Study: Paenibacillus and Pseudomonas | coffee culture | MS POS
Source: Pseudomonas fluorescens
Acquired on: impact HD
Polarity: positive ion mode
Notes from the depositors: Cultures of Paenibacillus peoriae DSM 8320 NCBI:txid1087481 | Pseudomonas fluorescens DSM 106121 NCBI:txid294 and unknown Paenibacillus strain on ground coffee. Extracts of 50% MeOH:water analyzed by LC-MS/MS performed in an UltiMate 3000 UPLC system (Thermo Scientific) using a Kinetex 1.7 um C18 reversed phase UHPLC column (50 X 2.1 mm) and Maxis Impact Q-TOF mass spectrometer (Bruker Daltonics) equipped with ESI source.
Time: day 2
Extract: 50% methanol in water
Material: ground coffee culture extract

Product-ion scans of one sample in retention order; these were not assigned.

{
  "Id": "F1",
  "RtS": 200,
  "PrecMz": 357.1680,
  "masses": [86.049,95.998,103.010,120.040,146.024,147.028,165.033,166.054,192.037,207.087,340.141,355.153,355.191,357.169],
  "heights": [125,791,105,1000,814,87,87,326,101,111,81,209,154,537]
}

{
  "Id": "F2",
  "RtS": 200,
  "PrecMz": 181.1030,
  "masses": [83.012,95.004,110.005,111.013,123.015,125.033,137.033,138.042,151.052,152.060,165.058,166.078,181.103],
  "heights": [172,41,53,1000,99,96,334,96,85,226,64,45,176]
}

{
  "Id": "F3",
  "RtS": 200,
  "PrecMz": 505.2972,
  "masses": [86.048,152.072,158.084,180.071,195.061,217.072,235.121,253.170,329.162,406.226,502.186,502.228,503.220,505.297],
  "heights": [203,446,161,269,157,169,724,196,154,201,217,199,300,1000]
}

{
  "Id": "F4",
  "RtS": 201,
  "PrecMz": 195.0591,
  "masses": [83.012,110.029,123.002,138.029,139.032,195.059],
  "heights": [48,236,122,1000,57,311]
}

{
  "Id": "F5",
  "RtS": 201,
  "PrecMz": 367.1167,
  "masses": [110.019,116.992,135.006,136.038,144.992,146.025,159.059,163.006,164.009,188.042,322.093,350.126,365.143,365.173],
  "heights": [61,50,223,45,142,79,70,1000,105,191,44,58,150,146]
}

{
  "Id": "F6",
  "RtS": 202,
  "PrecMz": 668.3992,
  "masses": [86.048,163.006,312.105,397.199,398.201,425.195,426.200,538.285,539.291,665.248,665.296,665.331,666.229,666.313],
  "heights": [529,121,576,803,190,1000,188,275,122,127,181,210,185,264]
}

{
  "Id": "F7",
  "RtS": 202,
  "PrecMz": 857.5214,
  "masses": [120.041,163.005,177.023,319.124,409.233,561.339,744.425,854.339,854.405,854.442,855.321,855.424,855.519,857.521],
  "heights": [40,69,34,58,34,42,44,78,95,98,80,83,60,1000]
}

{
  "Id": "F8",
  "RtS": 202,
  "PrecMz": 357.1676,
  "masses": [80.983,86.049,95.999,120.041,131.009,146.024,160.044,166.055,216.076,220.075,355.117,355.155,355.189,357.168],
  "heights": [322,498,551,820,295,754,296,409,330,343,378,550,513,1000]
}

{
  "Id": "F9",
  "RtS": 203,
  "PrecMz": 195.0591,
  "masses": [83.012,110.028,123.002,138.029,139.032,195.060],
  "heights": [61,213,113,1000,67,270]
}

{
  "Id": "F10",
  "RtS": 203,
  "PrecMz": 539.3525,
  "masses": [86.048,87.052,131.079,155.046,183.046,199.152,227.152,268.146,296.143,297.147,381.239,382.244,409.236,410.238],
  "heights": [1000,70,43,47,67,124,63,189,432,80,350,95,360,99]
}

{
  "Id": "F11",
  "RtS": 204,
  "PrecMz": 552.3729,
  "masses": [70.013,86.048,110.028,182.088,183.120,211.118,212.121,227.090,229.131,230.134,324.213,549.359,550.244,552.375],
  "heights": [102,86,114,79,402,561,54,105,1000,153,107,71,52,110]
}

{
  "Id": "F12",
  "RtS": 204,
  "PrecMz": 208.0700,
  "masses": [94.020,106.021,108.001,118.023,120.040,122.019,134.023,134.059,144.044,146.024,150.056,162.057,180.072,190.057],
  "heights": [1000,550,616,589,403,964,581,735,446,566,571,748,585,641]
}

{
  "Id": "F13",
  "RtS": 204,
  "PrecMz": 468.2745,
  "masses": [70.012,86.048,120.042,124.047,155.048,163.006,172.076,173.061,195.059,245.105,450.180,465.199,465.229,466.188],
  "heights": [141,329,150,150,196,165,1000,160,187,158,122,292,264,497]
}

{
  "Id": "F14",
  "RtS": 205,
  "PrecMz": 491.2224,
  "masses": [120.040,147.008,158.084,161.026,219.123,249.105,267.118,293.135,311.147,312.152,329.160,330.164,488.203,489.223],
  "heights": [66,489,76,66,227,85,93,183,289,76,1000,278,80,85]
}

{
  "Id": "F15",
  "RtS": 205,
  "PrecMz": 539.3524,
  "masses": [86.048,195.059,199.153,268.145,296.142,349.197,363.210,381.240,409.237,536.234,536.326,537.227,537.260,537.329],
  "heights": [1000,203,146,192,501,142,151,374,430,178,410,259,199,191]
}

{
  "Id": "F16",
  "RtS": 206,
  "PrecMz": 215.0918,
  "masses": [105.026,109.033,111.013,137.032,144.045,154.032,172.044,173.053,186.060,198.058,199.059,200.043,213.080,215.091],
  "heights": [1000,388,600,372,297,231,639,215,212,213,301,275,247,353]
}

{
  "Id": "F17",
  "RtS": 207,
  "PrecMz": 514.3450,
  "masses": [140.070,154.088,155.092,157.100,171.117,172.121,195.058,291.186,309.201,310.202,323.218,327.213,341.230,512.218],
  "heights": [236,821,81,408,1000,106,48,52,196,46,85,191,98,68]
}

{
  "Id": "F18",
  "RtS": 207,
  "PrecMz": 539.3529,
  "masses": [86.049,199.153,268.147,296.143,349.197,350.201,363.213,364.214,381.239,409.236,536.224,536.328,537.235,537.330],
  "heights": [422,56,75,216,449,95,214,62,152,123,65,1000,63,389]
}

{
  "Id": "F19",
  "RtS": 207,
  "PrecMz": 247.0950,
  "masses": [121.034,135.054,160.041,175.057,176.041,187.057,188.042,200.080,201.075,215.056,228.081,229.074,230.080,245.106],
  "heights": [396,221,246,356,278,270,241,300,662,421,235,1000,619,733]
}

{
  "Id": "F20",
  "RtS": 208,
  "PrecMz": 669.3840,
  "masses": [86.048,120.039,163.006,245.163,312.104,338.195,397.199,425.194,426.199,538.284,666.270,666.316,667.275,667.327],
  "heights": [851,200,153,332,705,151,983,1000,317,348,276,295,336,347]
}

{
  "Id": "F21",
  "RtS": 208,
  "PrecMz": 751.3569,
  "masses": [120.040,163.007,183.119,184.079,211.118,244.072,395.222,748.307,748.341,748.388,748.438,749.293,749.346,751.360],
  "heights": [53,39,31,38,39,43,35,81,104,80,72,104,111,1000]
}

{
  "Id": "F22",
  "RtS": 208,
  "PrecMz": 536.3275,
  "masses": [86.049,166.091,194.089,199.152,245.164,268.145,296.143,349.196,363.214,381.237,533.331,534.212,534.333,536.327],
  "heights": [1000,487,255,149,287,150,362,324,142,156,641,177,308,721]
}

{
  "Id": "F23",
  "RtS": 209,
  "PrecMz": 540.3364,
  "masses": [86.048,87.052,132.063,155.047,183.045,199.152,227.150,245.164,246.167,268.146,296.143,297.146,381.240,409.236],
  "heights": [1000,66,54,72,75,144,78,339,51,143,263,41,141,95]
}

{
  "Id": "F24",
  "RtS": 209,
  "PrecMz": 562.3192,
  "masses": [86.048,207.085,318.128,336.139,337.143,403.222,431.218,449.229,450.233,559.210,560.223,560.267,562.320],
  "heights": [29,33,43,205,38,74,30,660,140,33,49,43,1000]
}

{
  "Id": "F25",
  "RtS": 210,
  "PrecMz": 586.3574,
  "masses": [86.048,120.041,183.120,211.117,217.108,229.131,230.134,245.105,246.110,358.200,376.212,584.224,584.254,586.356],
  "heights": [128,327,358,483,535,1000,127,870,140,537,124,155,160,206]
}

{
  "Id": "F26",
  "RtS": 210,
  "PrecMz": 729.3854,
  "masses": [70.013,86.048,120.040,163.006,233.143,245.090,246.094,247.095,261.138,726.324,726.388,727.253,727.320,727.355],
  "heights": [130,247,339,117,187,1000,217,133,148,257,152,174,291,257]
}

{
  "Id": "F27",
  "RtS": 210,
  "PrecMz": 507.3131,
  "masses": [86.048,120.040,158.083,195.059,221.102,233.142,235.122,337.093,392.246,394.223,504.198,505.198,505.335,507.314],
  "heights": [303,180,439,280,206,271,1000,145,140,223,299,439,482,768]
}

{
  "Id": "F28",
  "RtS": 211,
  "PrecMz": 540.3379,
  "masses": [86.048,155.046,183.047,199.152,227.151,245.163,268.145,296.143,381.238,409.234,537.323,538.196,538.234,538.281],
  "heights": [1000,70,61,182,61,169,120,257,125,142,62,75,81,56]
}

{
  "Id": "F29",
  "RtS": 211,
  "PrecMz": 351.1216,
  "masses": [119.008,147.008,148.011,248.117,280.113,349.144,351.124],
  "heights": [182,1000,70,46,43,108,67]
}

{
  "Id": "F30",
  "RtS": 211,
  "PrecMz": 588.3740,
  "masses": [70.012,86.048,120.041,183.119,211.117,217.108,229.131,245.106,246.108,358.200,585.260,586.210,586.256,588.369],
  "heights": [89,108,137,143,172,545,229,1000,143,358,149,111,151,132]
}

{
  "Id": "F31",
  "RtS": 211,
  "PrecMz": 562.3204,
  "masses": [86.048,110.029,120.039,151.088,207.086,227.091,245.091,336.141,449.231,450.235,559.213,559.242,560.229,562.321],
  "heights": [171,157,164,164,1000,174,742,153,552,172,152,161,368,856]
}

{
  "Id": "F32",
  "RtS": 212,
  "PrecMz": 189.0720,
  "masses": [117.015,121.035,132.042,133.015,144.043,145.038,146.027,146.046,147.032,148.041,160.042,161.071,162.058,189.072],
  "heights": [310,400,298,421,428,221,581,368,674,359,871,361,351,1000]
}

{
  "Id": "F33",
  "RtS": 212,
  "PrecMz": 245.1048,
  "masses": [117.016,118.024,146.024,153.033,159.058,160.043,172.079,174.060,187.053,188.043,202.057,229.074,243.090,245.106],
  "heights": [376,504,471,353,293,447,405,439,287,575,358,604,1000,618]
}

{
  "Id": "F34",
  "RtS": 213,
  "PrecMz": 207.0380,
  "masses": [80.984,91.007,105.025,119.009,133.027,135.007,149.074,161.026,161.064,163.065,164.015,165.020,178.081,207.038],
  "heights": [101,107,153,1000,529,264,102,880,91,91,107,190,106,601]
}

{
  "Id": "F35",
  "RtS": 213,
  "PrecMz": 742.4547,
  "masses": [155.047,183.120,211.118,231.147,302.131,324.213,399.192,441.299,442.303,484.286,512.286,597.376,625.373,742.455],
  "heights": [594,721,1000,333,283,539,476,941,316,268,281,195,361,438]
}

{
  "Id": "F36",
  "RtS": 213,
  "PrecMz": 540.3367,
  "masses": [86.048,155.049,195.061,199.154,245.165,268.145,296.143,381.239,409.236,537.225,537.268,538.208,538.241,538.284],
  "heights": [1000,90,94,150,238,135,253,171,125,121,116,167,131,101]
}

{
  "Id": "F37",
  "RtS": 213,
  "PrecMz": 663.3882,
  "masses": [114.085,166.090,183.120,194.089,228.148,313.175,341.170,408.218,568.346,660.258,660.320,661.256,661.286,663.389],
  "heights": [66,102,53,149,66,69,46,75,50,48,54,71,70,1000]
}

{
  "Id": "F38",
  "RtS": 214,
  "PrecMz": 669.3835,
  "masses": [86.048,110.027,120.041,136.038,163.006,195.056,312.104,397.198,425.194,426.192,538.279,666.297,666.395,667.315],
  "heights": [944,185,276,257,313,225,560,678,1000,186,222,362,280,460]
}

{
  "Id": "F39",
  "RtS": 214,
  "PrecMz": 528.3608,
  "masses": [154.088,155.091,170.086,171.117,172.120,305.206,306.191,323.218,324.216,341.230,342.233],
  "heights": [906,95,59,1000,109,67,50,201,46,222,50]
}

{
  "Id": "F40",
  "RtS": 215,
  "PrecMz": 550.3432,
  "masses": [363.213,364.217,550.344],
  "heights": [576,121,1000]
}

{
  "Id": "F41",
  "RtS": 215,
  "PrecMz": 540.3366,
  "masses": [86.048,140.106,199.153,207.086,226.095,227.151,245.164,268.145,296.144,381.238,409.236,538.188,538.215,538.259],
  "heights": [1000,98,128,247,144,86,370,152,239,171,118,87,89,75]
}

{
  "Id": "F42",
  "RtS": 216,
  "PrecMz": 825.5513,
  "masses": [86.048,183.120,211.118,310.196,393.238,411.250,492.314,510.326,581.363,822.432,823.318,823.368,823.421,825.550],
  "heights": [320,482,834,564,542,723,439,362,531,430,408,422,462,1000]
}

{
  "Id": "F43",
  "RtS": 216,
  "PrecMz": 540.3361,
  "masses": [86.048,87.052,140.106,155.047,199.153,207.086,226.094,227.152,245.164,246.168,268.146,296.143,381.240,409.235],
  "heights": [1000,74,67,70,162,170,87,80,379,80,125,261,108,122]
}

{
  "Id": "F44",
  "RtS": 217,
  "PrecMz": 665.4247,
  "masses": [86.048,116.029,185.135,199.152,215.113,310.197,338.193,339.197,423.289,424.292,451.285,452.289,550.359,663.391],
  "heights": [751,179,103,93,209,283,1000,232,566,143,975,276,206,137]
}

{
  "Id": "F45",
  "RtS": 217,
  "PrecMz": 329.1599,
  "masses": [119.044,123.004,137.023,143.049,145.065,161.026,213.065,218.090,235.091,237.104,249.107,293.137,327.120,329.159],
  "heights": [162,213,423,172,239,244,170,160,188,223,199,274,173,1000]
}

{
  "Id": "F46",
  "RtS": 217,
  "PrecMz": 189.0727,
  "masses": [107.017,108.025,130.027,131.024,132.031,145.040,146.024,146.047,147.033,147.054,159.058,160.042,174.058,189.072],
  "heights": [582,273,241,285,405,1000,269,861,329,258,233,236,229,646]
}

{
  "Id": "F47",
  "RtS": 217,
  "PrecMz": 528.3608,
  "masses": [154.088,155.092,170.086,171.118,172.120,195.059,305.206,306.191,323.219,324.216,329.162,341.231,342.234,526.220],
  "heights": [801,93,58,1000,115,84,63,46,224,54,54,230,56,76]
}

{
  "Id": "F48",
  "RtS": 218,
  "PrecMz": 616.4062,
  "masses": [86.048,98.051,99.055,150.057,215.128,227.130,245.142,271.125,273.140,386.234,387.237,485.306,614.247,616.407],
  "heights": [131,1000,110,110,344,107,653,247,575,535,126,261,152,535]
}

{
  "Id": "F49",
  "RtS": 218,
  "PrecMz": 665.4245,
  "masses": [86.048,116.029,185.135,194.089,215.112,229.131,310.197,338.194,339.197,423.288,451.285,452.288,550.358,663.391],
  "heights": [970,255,203,206,211,175,346,1000,184,500,891,268,153,224]
}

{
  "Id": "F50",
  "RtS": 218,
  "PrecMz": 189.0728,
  "masses": [95.003,107.016,118.025,121.036,131.022,132.029,145.040,146.025,146.048,147.032,147.057,160.042,161.074,189.072],
  "heights": [211,162,125,122,224,215,1000,112,591,142,301,122,105,593]
}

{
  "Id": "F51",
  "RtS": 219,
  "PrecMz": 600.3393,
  "masses": [86.048,116.029,120.040,121.044,197.101,225.098,229.130,233.142,344.183,372.180,373.187,597.238,598.207,598.246],
  "heights": [313,238,1000,120,87,71,159,89,97,323,72,84,59,97]
}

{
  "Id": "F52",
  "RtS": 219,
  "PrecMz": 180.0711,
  "masses": [109.009,118.023,119.032,122.021,124.036,133.015,134.022,137.036,146.024,147.032,148.037,150.056,162.059,180.072],
  "heights": [135,138,86,46,99,202,95,59,139,1000,88,65,442,195]
}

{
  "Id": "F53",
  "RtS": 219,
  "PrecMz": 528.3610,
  "masses": [154.088,155.093,171.118,195.060,211.122,229.096,239.156,285.167,323.215,341.229,525.231,525.246,526.192,526.225],
  "heights": [942,153,1000,476,217,258,203,793,209,203,169,175,276,299]
}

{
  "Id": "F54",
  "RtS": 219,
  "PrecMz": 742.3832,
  "masses": [86.048,136.038,183.119,211.117,212.076,338.195,359.160,360.163,405.168,518.261,739.299,739.370,740.324,742.376],
  "heights": [734,271,299,341,256,1000,873,253,503,459,252,254,432,292]
}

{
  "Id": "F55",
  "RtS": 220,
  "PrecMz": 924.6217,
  "masses": [197.101,310.196,393.240,409.272,411.252,492.313,510.326,581.364,591.386,609.396,680.437,681.440,793.525,924.623],
  "heights": [155,535,223,358,143,304,417,211,311,376,611,219,344,1000]
}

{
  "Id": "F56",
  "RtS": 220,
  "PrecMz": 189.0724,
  "masses": [95.004,107.016,118.023,131.023,132.029,145.040,146.025,146.048,147.031,147.055,159.056,162.060,187.059,189.074],
  "heights": [173,111,114,228,281,1000,104,722,166,413,111,108,119,612]
}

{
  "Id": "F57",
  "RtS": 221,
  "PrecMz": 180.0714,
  "masses": [91.007,106.021,109.009,133.014,134.022,146.025,147.032,148.039,149.049,162.058,163.062,178.055,178.092,180.070],
  "heights": [247,151,292,687,372,209,1000,189,143,959,157,175,211,319]
}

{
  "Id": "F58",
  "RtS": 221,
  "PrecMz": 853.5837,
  "masses": [98.051,211.156,237.135,239.153,338.231,439.284,520.346,538.359,609.397,610.402,722.485,850.479,851.492,853.582],
  "heights": [309,267,412,321,708,693,362,809,1000,406,385,398,346,862]
}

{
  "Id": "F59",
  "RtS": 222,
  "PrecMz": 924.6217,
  "masses": [211.118,310.196,377.170,381.275,409.272,439.321,492.312,510.325,591.385,609.396,680.437,681.438,793.523,924.623],
  "heights": [218,690,201,200,338,204,351,488,291,350,617,252,358,1000]
}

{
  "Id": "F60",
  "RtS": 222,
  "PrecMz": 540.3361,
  "masses": [86.048,154.088,168.106,171.118,182.124,195.058,199.153,245.162,268.145,296.143,337.234,355.249,538.200,538.234],
  "heights": [1000,856,223,959,473,240,521,288,196,301,212,179,165,178]
}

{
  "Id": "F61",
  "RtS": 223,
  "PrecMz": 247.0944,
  "masses": [132.041,136.038,138.054,143.049,150.055,160.042,164.038,165.039,174.062,189.051,200.079,201.064,245.061,245.110],
  "heights": [141,154,177,146,134,254,1000,136,218,197,160,171,144,148]
}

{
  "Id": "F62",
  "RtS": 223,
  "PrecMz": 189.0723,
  "masses": [80.000,91.007,107.015,115.013,132.030,144.043,145.039,146.025,146.047,147.032,147.054,159.057,174.051,189.074],
  "heights": [229,308,303,234,370,272,1000,234,838,298,569,385,233,927]
}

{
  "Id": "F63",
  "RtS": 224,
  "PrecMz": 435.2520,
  "masses": [116.029,151.088,179.087,207.086,208.089,222.088,229.129,292.184,335.181,336.185,433.170,433.210],
  "heights": [75,279,104,1000,146,70,51,88,222,53,52,48]
}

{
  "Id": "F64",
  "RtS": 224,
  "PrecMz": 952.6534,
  "masses": [100.067,310.200,338.231,437.304,538.360,619.423,637.432,638.439,708.467,709.474,821.560,822.559,950.440,952.654],
  "heights": [382,177,279,540,420,426,589,225,1000,364,532,295,291,897]
}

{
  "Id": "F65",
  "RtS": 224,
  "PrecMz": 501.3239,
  "masses": [80.984,86.048,120.041,137.022,157.100,158.084,182.090,186.084,195.058,244.072,257.128,498.195,498.229,499.224],
  "heights": [256,630,258,267,306,956,252,1000,360,305,695,319,395,495]
}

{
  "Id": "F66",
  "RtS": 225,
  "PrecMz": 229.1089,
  "masses": [79.003,103.009,105.026,106.030,110.005,125.031,126.033,161.036,168.049,170.029,182.068,186.064,210.067,229.110],
  "heights": [144,106,1000,70,155,930,69,151,63,71,93,80,65,223]
}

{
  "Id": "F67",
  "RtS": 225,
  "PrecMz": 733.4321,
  "masses": [86.048,120.040,148.039,214.081,233.140,234.142,235.119,261.138,434.253,730.299,730.385,731.291,731.388,733.431],
  "heights": [64,72,89,98,325,65,125,109,75,112,99,121,119,1000]
}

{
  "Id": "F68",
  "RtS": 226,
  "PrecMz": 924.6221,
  "masses": [310.197,326.230,377.171,409.271,439.320,492.315,510.326,591.384,609.401,680.437,681.442,793.525,794.526,924.622],
  "heights": [478,218,195,256,192,246,317,194,285,425,193,277,183,1000]
}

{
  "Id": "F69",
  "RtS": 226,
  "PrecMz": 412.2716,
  "masses": [70.013,80.984,86.048,95.999,154.088,155.092,182.088,183.089,183.120,195.059,392.144,410.151,410.185,410.224],
  "heights": [361,96,94,126,1000,155,833,97,74,125,74,226,184,139]
}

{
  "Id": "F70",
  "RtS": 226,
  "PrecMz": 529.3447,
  "masses": [86.047,137.024,151.041,154.089,155.090,171.117,172.102,173.105,195.058,196.064,526.221,526.260,527.178,527.248],
  "heights": [118,75,78,823,84,111,1000,120,323,77,84,124,70,138]
}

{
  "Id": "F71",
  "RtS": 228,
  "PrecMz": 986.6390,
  "masses": [136.038,180.071,293.165,364.248,392.239,475.287,493.297,555.376,574.353,663.410,983.522,984.446,984.500,986.640],
  "heights": [16,22,27,16,17,19,23,30,16,20,19,22,23,1000]
}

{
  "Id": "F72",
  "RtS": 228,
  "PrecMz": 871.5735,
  "masses": [213.134,227.150,320.145,321.148,326.229,327.232,340.246,411.325,433.236,439.320,440.324,453.337,552.410,553.414],
  "heights": [299,177,582,127,829,157,200,135,151,1000,304,162,563,146]
}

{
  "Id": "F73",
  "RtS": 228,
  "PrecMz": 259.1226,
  "masses": [98.930,122.044,129.030,135.052,149.072,163.090,201.073,216.077,229.073,243.090,244.097,257.067,257.103,259.123],
  "heights": [570,406,288,289,1000,996,338,292,866,807,810,395,405,909]
}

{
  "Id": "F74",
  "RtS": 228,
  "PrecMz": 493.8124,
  "masses": [86.048,128.105,152.072,180.072,195.058,233.107,245.164,251.116,293.169,491.193,491.227,491.285,492.204,492.268],
  "heights": [1000,873,239,422,338,406,448,227,229,525,476,352,960,504]
}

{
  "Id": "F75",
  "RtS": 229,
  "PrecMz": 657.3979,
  "masses": [86.048,120.040,183.119,195.059,211.119,217.108,228.147,281.132,283.147,286.173,654.286,655.251,655.293,655.331],
  "heights": [455,419,878,354,363,438,1000,349,635,381,393,540,510,428]
}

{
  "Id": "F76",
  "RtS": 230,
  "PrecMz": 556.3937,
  "masses": [86.048,154.088,155.091,171.118,172.120,182.124,184.043,199.153,323.218,333.240,334.226,341.230,351.252,369.263],
  "heights": [55,744,76,1000,97,168,57,158,122,72,52,132,116,127]
}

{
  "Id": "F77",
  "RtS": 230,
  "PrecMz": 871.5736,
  "masses": [213.134,227.150,320.145,326.229,327.231,340.246,411.323,433.237,439.320,440.322,453.337,552.410,553.412,871.576],
  "heights": [333,174,488,1000,169,189,154,161,933,261,138,506,149,122]
}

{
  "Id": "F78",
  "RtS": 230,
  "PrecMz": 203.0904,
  "masses": [121.035,132.040,135.055,145.040,146.048,147.032,159.059,160.043,160.066,161.048,161.072,186.066,188.065,203.090],
  "heights": [1000,176,168,465,321,165,716,170,557,215,317,159,192,734]
}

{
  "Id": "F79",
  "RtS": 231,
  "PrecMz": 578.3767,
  "masses": [86.048,120.040,137.022,195.060,363.212,364.218,391.245,392.250,575.261,575.312,576.202,576.254,576.335,578.377],
  "heights": [61,32,32,74,210,46,224,68,40,33,52,57,104,1000]
}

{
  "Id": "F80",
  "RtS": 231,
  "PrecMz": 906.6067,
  "masses": [150.056,291.152,310.195,390.228,393.241,409.273,491.282,492.313,572.341,590.353,591.386,661.394,662.414,906.607],
  "heights": [350,440,761,333,595,329,483,880,390,360,581,711,435,1000]
}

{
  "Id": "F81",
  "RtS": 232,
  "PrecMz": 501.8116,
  "masses": [80.984,86.048,120.042,132.063,152.072,157.100,180.072,211.121,245.162,390.228,489.302,499.205,499.236,500.230],
  "heights": [233,1000,217,391,306,323,368,216,357,244,223,355,392,494]
}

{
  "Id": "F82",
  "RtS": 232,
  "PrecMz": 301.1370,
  "masses": [103.010,105.027,111.049,137.032,138.042,146.062,153.067,154.071,175.052,228.077,229.145,257.142,299.125,301.136],
  "heights": [78,149,105,87,156,85,1000,99,80,76,127,129,84,124]
}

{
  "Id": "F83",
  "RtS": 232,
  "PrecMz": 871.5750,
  "masses": [213.133,227.152,320.145,326.229,327.231,340.246,341.231,411.323,439.320,440.323,494.352,552.412,868.446,869.441],
  "heights": [374,224,621,1000,256,252,222,196,908,269,171,591,228,191]
}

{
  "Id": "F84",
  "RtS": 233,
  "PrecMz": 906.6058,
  "masses": [211.118,292.185,310.197,390.231,393.240,491.281,492.313,493.318,590.356,591.383,661.396,662.422,904.491,906.612],
  "heights": [181,334,360,136,337,195,376,142,161,248,278,230,146,1000]
}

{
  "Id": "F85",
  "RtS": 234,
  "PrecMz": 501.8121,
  "masses": [86.048,120.040,132.063,140.072,152.072,157.100,168.067,180.071,195.059,245.165,392.205,499.209,500.171,500.207],
  "heights": [1000,361,274,231,230,410,380,259,521,547,662,504,561,756]
}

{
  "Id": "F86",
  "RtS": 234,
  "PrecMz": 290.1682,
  "masses": [80.984,150.021,172.047,175.044,188.041,204.051,214.060,218.088,247.108,248.118,249.120,288.103,288.141,290.167],
  "heights": [267,177,133,149,155,211,133,143,172,1000,194,173,168,532]
}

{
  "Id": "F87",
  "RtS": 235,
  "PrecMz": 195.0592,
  "masses": [83.012,110.029,123.003,138.029,139.032,195.060],
  "heights": [44,212,108,1000,53,309]
}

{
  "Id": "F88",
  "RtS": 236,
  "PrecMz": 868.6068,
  "masses": [154.089,171.118,213.134,307.223,320.148,323.219,326.229,341.230,342.234,439.323,494.356,495.358,552.411,866.428],
  "heights": [165,375,128,373,255,150,357,1000,141,326,640,193,244,142]
}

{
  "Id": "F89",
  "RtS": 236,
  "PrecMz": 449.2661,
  "masses": [80.985,120.040,160.045,163.008,178.095,190.057,195.060,221.105,242.061,259.088,446.160,447.190,447.229,449.267],
  "heights": [136,301,135,137,152,166,517,197,153,145,143,227,198,1000]
}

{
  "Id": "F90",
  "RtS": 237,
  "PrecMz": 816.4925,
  "masses": [86.048,136.038,185.099,235.084,245.164,338.194,339.198,348.179,473.270,501.267,502.270,572.308,573.311,685.395],
  "heights": [109,1000,95,121,110,479,99,115,320,909,247,835,301,143]
}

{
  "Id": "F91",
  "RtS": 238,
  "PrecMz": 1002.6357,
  "masses": [152.072,390.229,489.305,572.348,590.352,671.417,689.427,760.465,761.469,873.554,874.560,1000.524,1000.633,1002.636],
  "heights": [18,37,47,24,31,32,37,82,26,40,17,17,17,1000]
}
